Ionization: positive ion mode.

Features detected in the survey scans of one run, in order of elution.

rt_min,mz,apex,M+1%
5.42,414.324,1.4e4,24
5.43,268.264,2.0e4,18
5.43,160.989,6.3e3,-
5.43,429.368,2.6e4,24
5.44,346.198,2.1e4,17
5.45,459.465,2.4e4,-
5.45,325.139,6.6e3,-
5.45,159.077,6.3e3,-
5.45,238.112,2.2e4,22
5.49,277.216,1.7e4,-
5.49,335.218,4.3e4,17
5.49,295.227,1.7e4,-
5.49,337.234,1.6e4,17
5.49,369.194,7.1e3,-
5.50,158.027,2.6e4,-
5.50,353.201,1.4e4,19
5.50,279.233,1.2e4,-
5.50,177.105,7.9e3,20
5.50,490.289,6.6e3,22
5.50,302.305,3.7e4,-
5.50,253.633,1.1e4,-
5.50,104.107,8.6e3,-
5.50,457.232,6.6e3,24
5.51,225.090,1.3e4,-
5.51,279.096,5.0e4,13
5.51,88.953,2.2e4,-
5.51,188.920,1.4e4,-
5.51,316.054,1.3e4,-
5.51,318.877,1.1e4,-
5.51,101.949,1.1e4,-
5.51,231.909,9.3e3,-
5.51,151.035,8.2e3,13
5.52,539.211,1.5e4,26
5.52,272.936,7.4e3,-
5.52,391.245,1.3e4,-
5.52,272.933,7.4e3,-
5.54,531.266,1.2e4,25
5.54,141.000,1.0e4,-
5.54,318.300,9.2e3,-
5.55,272.200,3.3e4,19
5.55,256.168,8.1e3,-
5.55,459.378,7.2e3,29
5.57,359.220,2.5e4,19
5.57,288.200,6.9e3,18
5.58,335.218,4.2e4,17
5.58,440.336,1.5e4,25
5.58,185.114,7.2e3,-
5.58,351.185,8.9e3,19
5.58,369.193,8.5e3,-
5.59,455.383,9.8e3,25
5.60,426.261,1.1e4,20
5.61,175.133,7.2e3,-
5.62,382.316,1.7e4,20
5.62,468.531,4.7e4,5
5.62,552.262,3.5e4,25
5.62,262.637,2.3e4,-
5.62,295.608,1.8e4,28
5.62,450.298,9.3e3,22
5.62,468.699,8.8e3,-
5.62,254.641,7.4e3,-
5.62,287.621,6.6e3,-
5.63,569.249,1.1e4,25
5.63,487.281,1.0e4,44
5.63,287.617,6.3e3,39
5.64,263.198,2.8e4,-
5.64,396.311,2.4e4,21
5.64,263.201,3.1e4,-
5.65,282.277,6.4e3,-
5.67,518.322,2.0e4,25
5.68,518.327,1.8e4,27
5.69,228.270,3.2e4,-
5.69,266.638,1.1e4,-
5.69,272.933,7.2e3,-
5.70,263.201,9.8e3,-
5.70,711.463,6.0e3,46
5.72,284.292,2.5e4,13
5.72,322.270,3.8e4,18
5.72,252.269,1.9e4,17
5.72,282.583,1.3e4,-
5.72,266.641,8.7e3,33
5.72,279.096,8.1e3,-
5.73,264.268,1.4e4,-
5.74,149.059,1.8e4,10
5.75,118.065,1.5e4,-
5.76,239.966,7.9e3,-
5.76,272.933,6.7e3,-
5.77,454.329,6.8e3,24
5.77,452.278,2.5e4,22
5.78,410.265,1.3e4,19
5.80,308.616,9.9e3,30
5.80,516.307,3.6e4,23
5.80,494.552,1.9e4,-
5.80,578.277,1.6e4,29
5.80,258.650,7.2e3,-
5.81,446.326,1.5e4,25
5.82,304.300,1.4e4,22
5.82,258.278,1.3e4,21
5.83,482.323,3.1e4,19
5.83,260.638,6.7e3,42
5.83,383.218,6.6e3,20
5.84,277.236,1.2e4,18
5.84,339.250,1.1e4,16
5.84,322.295,9.6e3,22
5.84,275.644,6.2e3,-
5.85,355.212,7.3e3,24
5.86,343.245,1.9e4,19
5.86,511.157,1.3e4,26
5.86,321.262,1.2e4,-
5.86,527.130,6.8e3,26
5.86,422.326,7.9e3,30
5.87,302.305,1.8e4,18
5.87,335.188,6.5e3,19
5.88,319.225,7.6e3,-
5.88,665.411,6.5e3,64
5.88,317.179,6.0e3,-
5.88,478.294,2.4e4,22
5.88,337.274,1.3e4,24
5.88,415.352,1.2e4,-
5.88,526.295,6.0e3,-
5.89,391.246,2.8e4,22
5.90,568.341,1.2e4,34
5.90,361.272,7.5e3,33
5.90,502.294,1.3e4,28
5.91,542.324,4.8e4,23
5.91,520.575,1.8e4,-
5.91,604.292,1.5e4,-
5.91,271.660,9.5e3,47
5.91,321.623,9.3e3,-
5.91,319.197,7.2e3,-
5.91,359.221,1.6e4,24
5.91,240.099,7.9e3,-
5.91,621.284,6.5e3,24
5.92,566.324,6.0e3,-
5.92,544.339,4.1e4,25
5.92,81.521,2.0e4,-
5.92,291.646,1.3e4,29
5.96,504.307,3.1e4,21
5.96,482.551,1.6e4,-
5.96,566.277,1.5e4,27
5.96,302.616,7.8e3,-
5.96,269.647,9.7e3,-
5.97,526.293,3.7e4,22
5.98,570.282,6.7e3,27
5.98,303.648,3.2e4,31
5.99,579.291,6.1e3,33
5.99,473.198,3.2e4,18
5.99,500.273,2.3e4,21
5.99,590.321,1.9e4,27
5.99,337.274,1.7e4,21
5.99,516.241,1.7e4,22
5.99,460.280,1.2e4,24
5.99,478.514,9.6e3,-
6.00,457.400,1.2e4,24
6.00,455.187,8.4e3,-
6.00,479.186,6.3e3,-
6.01,603.295,1.2e4,-
6.01,279.094,4.3e4,-
6.01,298.046,3.4e4,-
6.01,375.187,1.3e4,-
6.01,316.057,1.2e4,-
6.01,231.908,1.0e4,-
6.01,101.949,9.9e3,-
6.02,518.292,8.8e3,52
6.02,643.277,8.3e3,28
6.02,659.248,7.4e3,30
6.02,539.314,4.5e4,61
6.02,271.660,3.9e4,40
6.02,291.646,3.7e4,30
6.02,321.624,3.4e4,12
6.02,566.321,3.2e4,24
6.02,520.871,3.1e4,-
6.02,558.294,3.0e4,-
6.02,621.284,2.4e4,23
6.02,483.248,2.2e4,22
6.02,542.558,2.2e4,-
6.02,521.873,1.7e4,-
6.02,627.296,1.6e4,58
6.02,313.635,1.3e4,43
6.02,521.759,1.3e4,-
6.02,551.313,9.9e3,50
6.02,272.659,9.1e3,-
6.02,588.313,8.8e3,38
6.02,550.301,6.7e3,54
6.02,531.326,6.5e3,73
6.02,319.195,6.4e3,20
6.02,330.620,6.0e3,34
6.03,327.075,6.4e3,-
6.03,281.642,6.1e3,33
6.03,480.343,7.3e3,31
6.04,436.282,3.7e4,18
6.05,472.343,3.8e4,26
6.05,546.353,2.1e4,26
6.05,292.653,6.6e3,36
6.07,369.351,2.6e4,27
6.08,115.963,6.2e3,-
6.09,330.334,9.4e3,25
6.09,285.221,7.7e3,23
6.09,343.223,6.3e3,30
6.09,359.189,6.2e3,-
6.10,303.231,4.5e4,19
